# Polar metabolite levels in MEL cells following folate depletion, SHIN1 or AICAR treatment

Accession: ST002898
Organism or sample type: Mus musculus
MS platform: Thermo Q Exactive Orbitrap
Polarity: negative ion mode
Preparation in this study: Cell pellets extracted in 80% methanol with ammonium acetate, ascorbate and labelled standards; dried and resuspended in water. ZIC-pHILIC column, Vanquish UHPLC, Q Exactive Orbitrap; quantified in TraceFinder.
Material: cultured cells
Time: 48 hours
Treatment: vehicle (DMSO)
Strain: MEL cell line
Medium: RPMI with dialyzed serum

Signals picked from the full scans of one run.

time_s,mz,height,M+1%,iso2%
449,191.019,2.4e7,7,1
449,129.019,1.4e7,5,1
449,391.032,3.3e6,13,-
449,228.998,3.2e6,9,-
449,383.046,2.1e6,13,-
451,145.014,4.1e6,-,-
451,205.035,3.2e6,7,-
451,245.077,2.3e6,10,-
454,105.019,4.8e7,-,-
454,94.980,4.3e6,-,-
454,352.088,3.7e6,-,-
454,305.032,3.4e6,9,-
454,174.040,1.9e6,-,-
454,247.045,9.6e5,-,-
456,190.093,4.6e6,-,-
456,180.066,2.4e6,11,-
456,261.061,2.0e6,11,-
456,217.035,1.4e6,-,-
460,105.015,3.5e6,-,-
463,105.019,5.7e8,4,1
463,219.031,1.3e8,7,2
463,218.035,3.2e7,-,-
463,253.002,8.2e6,6,5
463,341.018,6.8e6,11,4
463,234.991,1.7e6,-,-
465,105.023,3.6e6,-,-
465,105.024,1.3e6,-,-
467,350.073,2.4e6,15,-
470,206.030,3.1e6,7,-
470,275.040,1.5e6,-,-
472,94.980,4.6e6,-,-
472,87.020,4.6e6,3,-
472,320.043,2.2e6,11,-
472,347.042,1.5e6,-,-
474,233.030,3.6e6,9,-
476,330.046,1.3e7,13,2
479,190.035,7.5e6,-,-
479,228.998,1.2e6,-,-
481,130.014,6.5e6,4,-
483,202.035,2.5e6,9,-
483,175.013,1.6e6,-,-
486,261.025,1.6e7,9,2
486,88.004,1.2e7,2,-
486,249.042,7.1e6,7,-
486,287.021,3.5e6,8,-
486,115.003,2.7e6,5,-
486,405.048,2.0e6,11,-
486,248.045,1.6e6,-,-
486,161.009,1.5e6,-,-
486,323.042,1.4e6,-,-
486,334.058,1.2e6,-,-
486,189.004,1.2e6,-,-
486,204.999,1.1e6,-,-
488,317.032,2.4e7,10,3
488,316.035,5.5e6,-,-
488,129.019,4.8e6,6,-
488,345.027,3.1e6,-,-
488,99.009,2.5e6,5,-
488,116.983,1.9e6,-,-
488,133.014,1.8e6,-,-
488,173.017,1.6e6,-,-
488,170.993,1.4e6,-,-
488,204.014,1.4e6,-,-
488,351.002,1.4e6,-,-
488,355.011,1.2e6,-,-
488,369.007,1.2e6,-,-
488,277.037,1.1e6,-,-
488,239.003,1.0e6,-,-
488,164.980,9.9e5,-,-
490,173.009,2.7e8,7,1
490,142.998,1.8e7,5,1
490,154.998,6.5e6,8,-
490,124.988,2.6e6,-,-
490,335.042,2.4e6,12,7
490,128.983,2.2e6,-,-
490,127.003,1.4e6,-,-
492,307.047,1.5e7,10,2
492,306.051,3.5e6,-,-
492,170.052,1.5e6,-,-
495,75.008,4.6e6,-,-
497,201.051,9.9e6,9,-
497,157.012,1.4e6,-,-
499,163.025,2.9e7,5,1
499,103.003,6.9e6,-,-
499,117.019,5.4e6,-,-
499,279.040,2.3e6,-,-
499,309.063,1.8e6,-,-
499,211.001,1.1e6,-,-
499,469.028,9.8e5,-,-
502,137.034,3.5e7,5,-
502,135.036,2.5e7,-,-
502,165.040,1.4e7,-,-
502,391.000,2.9e6,-,-
502,486.109,1.2e6,-,-
504,135.033,2.5e7,-,-
504,135.023,1.9e7,-,-
504,245.043,5.9e6,-,-
504,135.038,5.7e6,-,-
504,135.046,3.6e6,-,-
504,135.411,1.4e6,-,-
506,135.030,3.6e9,5,-
506,271.066,4.2e7,9,4
506,313.023,3.7e7,7,5
506,431.049,3.3e7,17,-
506,295.012,3.0e7,7,-
506,293.048,1.1e7,10,-
506,429.073,1.7e6,-,-
506,445.051,9.6e5,-,-
508,279.052,4.8e8,9,2
508,278.056,1.2e8,-,-
508,89.024,8.8e6,-,-
508,130.998,1.6e6,-,-
511,137.034,2.3e7,-,-
511,128.035,2.4e6,-,-
511,315.056,2.4e6,-,-
513,281.051,3.1e7,9,-
513,96.970,8.9e6,-,-
513,105.019,7.7e6,-,-
513,144.006,2.5e6,-,-
513,88.004,1.1e6,-,-
513,192.988,1.0e6,-,-
513,303.033,9.6e5,-,-
515,180.991,9.6e6,7,33
515,145.020,4.1e6,-,-
515,98.967,3.4e6,-,-
515,214.996,3.3e6,-,-
515,71.014,2.0e6,-,-
515,145.024,9.7e5,-,-
517,145.014,6.8e8,6,1
517,291.035,1.7e7,11,-
517,191.019,1.7e7,6,-
517,115.003,1.6e7,5,-
517,129.019,1.0e7,5,-
517,289.037,6.1e6,10,-
517,334.046,3.7e6,-,-
517,383.046,1.1e6,-,-
517,216.993,9.5e5,-,-
520,335.042,1.4e7,11,48
520,87.009,3.5e6,-,-
520,323.042,3.2e6,12,-
520,391.032,1.9e6,-,-
520,288.040,1.5e6,-,-
520,345.027,1.1e6,-,-
520,305.032,1.1e6,-,-
520,190.035,1.0e6,-,-
520,379.032,9.5e5,-,-
524,134.046,9.8e5,-,-
524,285.025,9.5e5,10,-
527,161.009,5.0e6,6,-
527,275.040,3.5e6,11,-
527,207.051,1.4e6,-,-
531,201.051,1.9e7,8,1
531,345.074,3.5e6,13,-
531,153.019,2.6e6,7,-
531,141.030,2.0e6,7,10
531,350.072,1.4e6,-,-
531,315.056,1.2e6,11,-
531,154.062,1.0e6,9,-
536,171.006,1.6e7,3,-
536,130.051,1.6e7,6,1
536,318.095,1.3e7,10,2
536,88.040,6.2e6,3,-
536,94.980,5.4e6,-,-
536,256.095,3.2e6,8,-
536,197.022,2.8e6,5,-
536,375.085,9.5e5,15,-
538,165.040,4.0e7,5,1
538,309.063,2.0e7,10,2
538,339.074,8.1e6,11,-
538,308.067,5.0e6,-,-
538,338.077,2.0e6,-,-
540,129.019,2.1e6,-,-
540,313.023,1.2e6,-,-
542,155.994,7.7e6,5,1
545,318.083,1.5e6,14,-
545,259.009,1.1e6,13,-
547,94.980,5.1e6,-,-
549,185.020,4.5e6,6,4
549,113.035,3.5e6,4,-
554,304.067,6.9e6,13,2
554,346.056,1.4e6,13,-
556,145.062,1.9e7,5,1
556,127.051,1.1e6,-,-
556,367.052,1.1e6,12,-
556,165.019,9.7e5,7,-
558,662.103,5.2e6,23,7
558,319.047,4.1e6,11,-
561,540.052,2.4e6,16,4
561,351.057,1.2e6,-,-
563,175.024,1.6e8,7,1
563,131.046,1.5e7,4,-
563,115.003,3.8e6,5,-
563,174.017,2.8e6,-,-
565,362.036,3.1e7,13,3
565,359.042,2.7e6,13,-
565,175.032,1.3e6,-,-
565,175.031,1.0e6,-,-
568,278.998,9.8e5,-,-
570,186.004,2.5e8,7,1
570,114.019,1.0e8,4,1
570,86.025,5.6e6,4,-
570,141.006,4.7e6,4,-
570,142.014,3.0e6,4,-
572,373.016,2.5e7,14,3
572,394.998,3.3e6,15,-
572,186.013,1.7e6,-,-
572,207.986,1.3e6,-,-
572,185.996,1.3e6,-,-
574,389.011,2.1e6,15,-
577,94.980,5.9e6,-,-
579,279.052,3.5e6,8,-
579,173.020,1.1e6,7,-
581,134.047,1.1e6,6,-
581,74.025,1.1e6,-,-
584,306.076,1.4e6,-,-
586,318.046,1.3e7,13,3
586,214.048,4.2e6,6,3
586,193.035,3.5e6,7,-
586,146.039,9.4e5,-,-
588,203.019,3.9e6,7,-
588,318.083,1.5e6,14,-
590,146.046,2.2e8,6,1
590,128.035,3.3e7,5,1
590,102.056,1.2e7,5,-
590,152.059,4.1e6,-,-
590,168.027,2.7e6,6,-
590,315.080,2.4e6,11,-
590,329.111,1.7e6,6,-
590,174.040,1.2e6,-,-
590,305.051,9.9e5,10,-
593,408.078,1.6e7,16,4
593,202.035,9.7e5,-,-
595,96.969,4.1e6,-,-
595,182.058,4.1e6,5,-
595,244.059,3.9e6,7,-
600,132.030,1.5e7,4,1
600,137.040,3.9e6,-,-
602,75.009,3.6e6,3,-
602,322.078,2.9e6,13,3
602,435.078,2.7e6,16,3
602,308.079,1.4e6,11,-
604,337.105,3.5e6,11,2
604,364.069,1.2e6,14,-
604,297.036,9.9e5,13,-
606,164.056,4.4e7,5,1
606,274.056,6.5e6,10,1
609,94.980,5.5e6,-,-
611,337.055,4.5e6,9,-
611,89.024,4.2e6,3,-
611,426.022,4.2e6,10,3
611,115.003,1.8e6,4,-
611,71.014,1.2e6,-,-
613,147.030,8.8e6,6,1
616,606.074,1.2e7,20,5
616,117.019,3.3e6,4,-
616,302.533,2.8e6,23,-
620,258.038,1.5e6,-,-
620,168.990,1.4e6,-,-
620,361.017,1.3e6,10,-
620,100.004,1.3e6,-,-
622,191.019,1.0e7,6,2
622,87.009,2.0e6,4,-
622,209.030,2.0e6,8,-
622,231.014,1.3e6,7,-
622,231.051,1.1e6,9,-
625,129.019,5.2e6,5,1
625,383.046,1.0e6,12,-
625,111.008,9.7e5,6,-
629,105.019,6.1e6,-,-
632,163.025,3.9e6,5,-
632,207.014,3.4e6,6,1
632,75.009,2.4e6,2,-
634,185.009,1.2e6,9,-
636,377.016,1.1e6,13,-
639,321.027,2.8e6,9,-
639,103.003,1.0e6,-,-
639,130.014,9.8e5,-,-
641,185.020,1.2e6,7,-
643,206.030,4.1e6,7,-
643,174.004,4.1e6,6,-
643,392.027,3.5e6,12,-
643,130.014,2.9e6,4,-
643,112.004,2.6e6,5,-
643,86.025,2.1e6,-,-
643,102.019,1.9e6,-,-
643,259.022,1.2e6,-,-
646,105.019,1.4e8,3,1
646,363.001,9.8e7,12,3
646,177.004,2.5e7,5,2
646,362.005,2.4e7,-,-
646,355.015,4.3e6,11,4
646,396.971,2.3e6,14,18
646,376.997,1.8e6,11,-
646,333.059,1.2e6,-,-
646,198.986,1.1e6,-,-
648,133.014,6.4e7,3,1
648,319.011,9.6e6,9,3
648,115.003,5.6e6,6,-
648,318.015,2.3e6,-,-
648,105.022,9.5e5,-,-
648,291.016,9.4e5,-,-
650,94.980,5.7e6,-,-
650,86.025,5.2e6,3,-
650,114.019,2.3e6,-,-
650,158.009,2.0e6,-,-
650,96.969,1.1e6,-,-
652,179.056,4.0e6,6,-
655,393.011,5.2e7,13,4
655,392.015,1.3e7,-,-
655,289.032,1.7e6,-,-
655,321.046,1.1e6,-,-
655,349.021,1.1e6,-,-
657,146.993,1.1e6,-,-
659,88.988,1.3e6,-,-
662,437.018,4.1e6,12,-
662,534.969,1.3e6,23,-
662,135.022,1.3e6,-,-
664,135.030,7.2e8,5,1
664,207.014,1.9e8,7,2
664,415.036,7.8e6,16,3
664,438.982,2.5e6,15,-
664,117.019,2.4e6,-,-
664,228.996,1.5e6,-,-
666,735.981,5.2e6,30,20
666,647.005,2.6e6,23,-
666,89.024,2.1e6,-,-
666,367.486,1.9e6,39,-
666,135.071,1.3e6,-,-
666,72.993,1.2e6,-,-
666,89.006,9.9e5,-,-
667,505.987,2.9e7,12,4
668,423.022,1.7e8,14,4
668,422.026,4.2e7,-,-
668,263.475,1.1e7,25,-
668,527.956,7.4e6,28,17
668,426.020,2.7e6,12,-
668,264.473,1.6e6,-,-
668,87.008,1.1e6,-,-
668,282.019,9.7e5,-,-
671,104.035,1.0e7,4,-
671,565.048,3.8e6,22,-
671,456.992,3.5e6,16,-
673,176.020,1.4e7,5,-
673,392.027,1.3e6,-,-
673,135.037,1.2e6,-,-
673,423.052,1.1e6,-,-
673,132.030,1.1e6,-,-
675,134.047,3.0e6,-,-
675,163.024,1.6e6,-,-
684,94.980,6.9e6,-,-
684,135.024,1.6e6,-,-
684,259.022,1.3e6,-,-
684,88.988,1.2e6,-,-
687,105.019,7.5e6,-,-
687,351.037,3.3e6,10,-
687,425.080,2.5e6,14,9
687,184.985,1.8e6,-,-
691,118.998,2.8e7,3,1
691,335.006,1.9e7,11,3
691,334.010,4.8e6,-,-
693,246.990,1.6e6,-,-
696,75.008,1.8e6,-,-
703,338.066,2.8e6,11,4
710,165.040,4.2e6,5,1
710,209.030,3.3e6,7,-
710,313.003,2.1e6,5,4
710,336.057,1.7e6,13,-
710,158.009,1.2e6,5,-
710,166.975,1.1e6,-,-
710,304.995,1.1e6,9,-
712,307.011,1.1e6,9,-
714,88.988,4.9e7,2,1
717,611.146,1.7e7,25,9
717,220.939,1.0e7,3,3
717,305.068,8.7e6,22,-
717,210.972,3.7e6,2,3
717,298.916,3.2e6,-,-
717,617.153,2.1e6,22,10
717,148.954,1.8e6,-,-
717,308.072,1.1e6,19,-
717,233.011,9.4e5,-,-
719,288.949,3.3e6,-,-
719,270.938,1.6e6,-,-
719,209.976,9.5e5,-,-
721,103.003,1.0e6,-,-
723,204.999,1.5e6,5,-
723,204.015,1.0e6,-,-
728,96.960,2.9e6,-,-
728,174.040,1.8e6,6,-
728,194.927,1.2e6,-,-
728,128.035,9.9e5,-,-
730,482.960,1.2e7,10,3
730,504.929,4.6e6,22,14
730,251.961,3.7e6,20,-
733,173.009,4.9e6,6,1
733,294.993,2.6e6,5,3
733,129.019,2.3e6,6,-
735,191.019,6.5e7,7,1
735,338.988,1.0e7,7,2
735,111.008,4.4e6,5,1
